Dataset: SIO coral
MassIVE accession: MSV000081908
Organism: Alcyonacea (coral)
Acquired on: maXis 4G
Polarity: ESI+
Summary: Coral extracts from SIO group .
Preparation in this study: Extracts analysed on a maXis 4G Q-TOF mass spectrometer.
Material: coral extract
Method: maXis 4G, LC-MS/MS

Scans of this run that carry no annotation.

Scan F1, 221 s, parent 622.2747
       MZ        RA
-------------------
  126.093        32
  145.104        26
  180.141        26
  226.077        34
  238.008        24
  244.194        26
  245.071        30
  267.179        45
  268.183        29
  313.722        26
  381.139        39
  393.104        33
  431.255        23
  477.986        30
  482.230        27
  500.603        26
  530.199        39
  590.871        26
  603.305       100
  604.300        34
  605.310        56
  622.277        79

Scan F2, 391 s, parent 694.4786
       MZ        RA
-------------------
  133.087         5
  157.078         5
  193.107         5
  691.525         5
  694.479       100

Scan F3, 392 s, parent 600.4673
       MZ        RA
-------------------
  127.146         6
  133.089        13
  177.111        14
  221.138        15
  223.145         8
  257.246        13
  265.171         8
  301.274        14
  302.272         7
  309.188         9
  415.155         5
  415.256        19
  539.411        11
  583.442        58
  584.451        16
  585.456         8
  600.468       100

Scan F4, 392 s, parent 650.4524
       MZ        RA
-------------------
  647.417         5
  648.411         9
  650.453       100

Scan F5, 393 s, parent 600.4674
       MZ        RA
-------------------
  133.085        21
  177.110        22
  213.223         5
  221.138         5
  239.144         8
  257.246        27
  258.251         6
  265.161         5
  301.273         9
  371.220         7
  415.258         8
  539.406         7
  560.726         7
  583.442        56
  584.446        17
  585.442         6
  597.435         6
  597.469         5
  600.467       100

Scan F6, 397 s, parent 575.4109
       MZ        RA
-------------------
  196.931         8
  575.410       100

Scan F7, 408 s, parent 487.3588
       MZ        RA
-------------------
  431.217         7
  487.359       100

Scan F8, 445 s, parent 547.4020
       MZ        RA
-------------------
  133.078         7
  137.059         7
  153.058         7
  254.141         7
  293.181        16
  311.188       100
  312.194        16
  329.197        65
  330.153         5
  330.196        31
  331.241         7
  333.186         7
  352.240         7
  469.252         8
  545.351         8
  545.413         5
  547.398         7

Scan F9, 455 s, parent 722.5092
       MZ        RA
-------------------
  525.311         5
  635.527         7
  722.509       100

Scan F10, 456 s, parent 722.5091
       MZ        RA
-------------------
  721.423         4
  721.506       100
  721.846         2
  722.420         4
  722.507        34
  722.756         3

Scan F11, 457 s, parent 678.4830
       MZ        RA
-------------------
  676.654         7
  676.750         9
  678.482       100

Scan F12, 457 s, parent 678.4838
       MZ        RA
-------------------
  675.825         4
  678.484       100
